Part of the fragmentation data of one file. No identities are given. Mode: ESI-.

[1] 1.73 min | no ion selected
(495.400,50.0) (593.400,50.0) (599.400,50.0) (619.800,50.0) (662.400,50.0) (706.000,50.0) (711.000,50.0) (723.200,50.0) (737.000,50.0) (749.600,50.0) (766.400,50.0) (775.400,100.0) (775.600,50.0) (782.600,50.0) (788.000,50.0) (807.000,50.0) (811.800,50.0) (851.200,100.0)

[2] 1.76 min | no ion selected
(537.600,100.0) (597.400,50.0) (598.000,50.0) (626.600,50.0) (703.000,50.0) (728.200,75.0) (730.800,50.0) (765.400,100.0) (767.000,50.0) (776.400,50.0) (776.600,50.0) (778.600,50.0) (780.800,75.0) (781.333,50.0) (782.000,50.0) (782.667,50.0) (789.200,50.0) (790.600,50.0)

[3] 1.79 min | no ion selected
(432.600,28.6) (524.400,14.3) (556.400,14.3) (556.600,14.3) (585.600,14.3) (587.400,14.3) (607.000,14.3) (622.600,42.8) (719.400,28.6) (732.800,28.6) (777.000,57.1) (781.000,42.8) (787.400,28.6) (804.800,57.1) (805.000,28.6) (812.600,28.6) (830.600,100.0) (863.600,28.6)

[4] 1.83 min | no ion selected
(510.800,50.0) (634.800,50.0) (645.000,50.0) (691.600,75.0) (733.400,75.0) (748.800,50.0) (753.000,50.0) (754.200,50.0) (771.800,50.0) (780.400,100.0) (781.600,75.0) (782.800,100.0) (785.600,50.0) (790.600,50.0) (791.800,50.0) (796.600,50.0) (797.800,50.0) (832.600,75.0)

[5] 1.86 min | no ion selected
(544.400,50.0) (554.200,50.0) (642.600,50.0) (721.000,50.0) (723.000,50.0) (733.800,100.0) (740.000,50.0) (741.000,50.0) (744.200,50.0) (815.800,50.0)

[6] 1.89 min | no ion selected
(555.600,71.4) (714.800,42.8) (720.800,42.8) (724.400,57.1) (725.600,42.8) (740.700,42.8) (742.667,57.1) (792.725,71.4) (793.000,71.4) (816.733,57.1) (817.000,42.8) (818.600,71.4) (820.667,57.1) (828.600,57.1) (841.000,71.4) (842.740,100.0) (844.400,71.4) (876.000,42.8)

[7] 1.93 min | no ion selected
(742.400,39.5) (742.692,52.6) (743.000,36.8) (744.716,56.6) (794.400,40.8) (794.719,75.0) (795.000,44.7) (818.400,29.0) (818.687,81.6) (819.000,100.0) (819.265,27.6) (819.687,34.2) (820.000,39.5) (820.400,29.0) (820.692,43.4) (821.000,39.5) (844.716,43.4) (845.000,32.9)

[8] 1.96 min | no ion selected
(744.400,60.0) (744.721,100.0) (745.000,60.0) (745.292,35.0) (749.683,35.0) (766.715,75.0) (790.400,40.0) (790.662,45.0) (791.000,40.0) (794.600,50.0) (796.800,40.0) (820.400,45.0) (821.000,45.0) (821.682,50.0) (822.000,35.0) (824.660,35.0) (847.600,35.0) (869.000,35.0)

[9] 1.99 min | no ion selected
(744.340,29.2) (744.800,75.0) (745.000,41.7) (746.400,33.3) (747.000,29.2) (766.400,50.0) (766.723,100.0) (767.000,79.2) (767.340,29.2) (790.667,33.3) (791.000,29.2) (792.700,37.5) (794.800,29.2) (796.400,29.2) (796.733,33.3) (820.800,50.0) (821.000,37.5) (847.000,41.7)

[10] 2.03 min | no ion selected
(533.200,25.0) (560.600,50.0) (623.000,50.0) (624.600,25.0) (722.600,75.0) (724.200,25.0) (746.800,100.0) (747.000,25.0) (748.400,50.0) (749.000,25.0) (777.000,50.0) (790.800,50.0) (792.667,50.0) (807.200,50.0) (861.000,50.0) (869.800,50.0) (874.800,50.0) (896.000,50.0)

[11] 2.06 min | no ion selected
(608.800,33.3) (681.600,33.3) (738.200,33.3) (740.800,33.3) (764.200,33.3) (764.800,33.3) (766.600,33.3) (783.000,33.3) (794.600,66.7) (795.800,33.3) (812.800,33.3) (829.800,33.3) (845.200,100.0) (872.800,33.3) (877.400,33.3)

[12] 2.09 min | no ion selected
(461.800,33.3) (536.400,66.7) (560.400,33.3) (609.800,33.3) (612.000,33.3) (689.400,33.3) (721.400,100.0) (758.800,33.3) (761.000,66.7) (787.000,66.7) (806.800,66.7)

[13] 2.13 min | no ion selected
(520.000,50.0) (639.000,50.0) (713.600,50.0) (745.200,50.0) (756.667,50.0) (757.733,50.0) (761.667,100.0) (775.200,50.0) (786.800,50.0) (804.400,50.0) (806.600,50.0) (808.267,50.0) (808.680,75.0) (833.600,100.0) (834.680,75.0) (838.000,75.0) (851.000,75.0) (865.800,100.0)

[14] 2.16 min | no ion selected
(560.400,40.0) (563.800,40.0) (596.200,40.0) (710.800,60.0) (745.600,40.0) (760.600,80.0) (778.800,40.0) (784.600,40.0) (804.000,40.0) (806.400,40.0) (810.800,80.0) (812.800,40.0) (813.800,40.0) (819.800,40.0) (834.400,60.0) (860.600,100.0) (874.600,60.0) (899.400,60.0)

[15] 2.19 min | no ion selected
(449.200,33.3) (489.400,100.0) (633.400,66.7) (641.000,33.3) (652.600,33.3) (710.800,33.3) (716.000,33.3) (720.720,100.0) (748.800,100.0) (764.300,66.7) (766.600,100.0) (775.600,66.7) (776.800,66.7) (796.600,66.7) (814.200,66.7) (838.600,66.7) (840.400,66.7) (867.600,66.7)

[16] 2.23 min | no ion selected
(722.400,28.3) (722.677,34.8) (748.673,45.7) (749.000,30.4) (750.723,41.3) (751.000,32.6) (764.714,34.8) (766.400,54.3) (766.716,100.0) (767.000,67.4) (840.400,30.4) (840.708,58.7) (842.600,37.0) (844.800,45.7) (866.714,45.7) (867.000,39.1) (868.716,63.0) (869.000,43.5)

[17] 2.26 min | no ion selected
(723.400,33.3) (751.000,44.4) (752.600,77.8) (766.800,44.4) (768.740,77.8) (769.000,44.4) (818.720,66.7) (819.000,44.4) (820.400,44.4) (820.600,55.6) (842.800,100.0) (843.000,77.8) (844.400,44.4) (845.314,44.4) (868.800,44.4) (869.600,66.7) (870.000,44.4) (870.667,44.4)

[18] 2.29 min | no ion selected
(487.000,25.0) (558.600,25.0) (652.600,50.0) (725.400,50.0) (726.800,50.0) (750.800,75.0) (774.000,75.0) (820.667,50.0) (842.800,50.0) (844.400,50.0) (844.800,100.0) (845.000,50.0) (845.200,50.0) (846.800,50.0) (869.000,50.0) (870.800,50.0) (895.000,50.0) (898.800,75.0)

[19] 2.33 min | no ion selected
(746.000,22.2) (770.700,44.4) (771.000,33.3) (771.200,33.3) (772.600,77.8) (775.343,55.6) (775.600,88.9) (776.000,100.0) (776.333,22.2) (776.700,22.2) (791.600,22.2) (798.400,22.2) (817.000,33.3) (820.600,44.4) (822.600,55.6) (847.000,33.3) (850.680,33.3) (897.000,33.3)

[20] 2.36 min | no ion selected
(485.400,50.0) (511.400,50.0) (543.200,50.0) (609.800,50.0) (612.600,50.0) (632.200,50.0) (633.800,50.0) (635.800,100.0) (637.000,50.0) (649.400,50.0) (670.800,50.0) (728.600,50.0) (747.000,50.0) (772.800,50.0) (774.600,50.0) (792.600,100.0) (823.000,100.0) (878.800,100.0)

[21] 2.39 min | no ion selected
(563.667,33.3) (746.720,50.0) (774.720,50.0) (775.000,66.7) (775.800,33.3) (788.800,83.3) (789.000,33.3) (789.200,50.0) (789.733,33.3) (790.400,66.7) (790.691,100.0) (791.000,50.0) (791.800,83.3) (804.800,50.0) (808.800,33.3) (819.600,50.0) (856.400,50.0) (869.000,66.7)

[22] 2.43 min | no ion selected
(554.600,14.3) (558.200,14.3) (748.400,35.7) (748.740,100.0) (749.000,85.7) (749.700,14.3) (750.000,14.3) (762.733,14.3) (763.000,21.4) (764.800,42.8) (790.600,28.6) (792.800,28.6) (837.200,21.4) (843.600,21.4) (850.600,21.4) (863.000,21.4) (870.800,21.4) (894.720,21.4)

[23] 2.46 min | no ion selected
(606.600,40.0) (750.400,40.0) (750.700,100.0) (751.000,60.0) (751.680,60.0) (753.000,40.0) (765.600,40.0) (795.000,40.0) (797.600,40.0) (809.800,40.0) (818.600,40.0) (823.400,40.0) (824.800,40.0) (838.200,40.0) (839.000,60.0) (839.600,40.0) (844.733,80.0) (859.000,60.0)

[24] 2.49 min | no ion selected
(553.800,33.3) (554.000,33.3) (624.000,33.3) (624.200,66.7) (692.200,33.3) (711.400,33.3) (724.200,33.3) (781.200,33.3) (793.600,66.7) (794.800,100.0) (795.000,33.3) (796.800,33.3) (815.000,33.3) (818.000,33.3) (820.600,66.7) (841.000,100.0) (875.400,66.7) (897.200,66.7)

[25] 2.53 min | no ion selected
(417.200,100.0) (467.600,100.0) (679.800,100.0) (684.600,100.0) (873.200,100.0) (874.600,100.0) (875.600,100.0) (894.200,100.0) (900.000,100.0)

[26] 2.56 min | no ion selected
(452.600,50.0) (465.200,100.0) (614.600,50.0) (628.200,50.0) (681.800,50.0) (732.800,100.0) (776.200,50.0) (801.200,50.0) (804.200,50.0) (827.000,50.0) (851.000,100.0) (878.600,50.0) (900.000,50.0)

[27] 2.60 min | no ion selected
(577.200,100.0) (614.000,50.0) (618.200,100.0) (649.600,100.0) (680.800,50.0) (729.400,50.0) (734.800,50.0) (757.600,50.0) (790.600,50.0) (800.800,100.0) (864.600,100.0) (885.200,50.0) (886.600,50.0)

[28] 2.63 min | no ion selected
(735.800,66.7) (748.733,66.7) (761.000,66.7) (777.600,66.7) (781.400,66.7) (790.733,66.7) (797.800,66.7) (800.200,66.7) (800.600,66.7) (805.600,100.0) (830.800,100.0) (833.400,100.0) (856.800,100.0) (860.800,100.0) (862.200,100.0) (886.800,100.0) (905.000,100.0) (933.600,100.0)

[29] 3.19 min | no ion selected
(408.200,23.8) (413.200,9.5) (436.400,14.3) (453.733,9.5) (476.200,9.5) (480.000,9.5) (481.200,100.0) (484.000,9.5) (486.800,19.0) (508.000,9.5) (554.000,28.6) (591.200,19.0) (594.400,14.3) (646.000,14.3) (675.000,61.9) (769.800,19.0) (855.400,14.3) (871.200,19.0)

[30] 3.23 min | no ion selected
(451.200,40.0) (687.800,60.0) (724.000,60.0) (737.800,80.0) (738.000,100.0) (753.800,60.0) (761.800,100.0) (762.000,60.0) (768.800,60.0) (783.000,60.0) (793.400,60.0) (794.680,60.0) (797.800,60.0) (847.000,80.0) (848.000,60.0) (848.200,60.0) (849.600,60.0) (877.400,80.0)

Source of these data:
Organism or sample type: Homo sapiens
MS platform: ABI Sciex 4000 QTrap
This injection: strain: MM.1S; method: direct infusion, QTrap 4000, MPIS; dose: 50 uM; material: cultured cells; setting: in vitro culture; treatment: vehicle (DMSO); time: 24 hours
Project: MM.1S Myeloma tumor cells and tumors made by subcutaneously injecting 1M Luc+/GFP+ MM.1S cells treated with 50 μM BMS309403 and Vehicle (PBS with a matched concentration of 5% DMSO)
Repository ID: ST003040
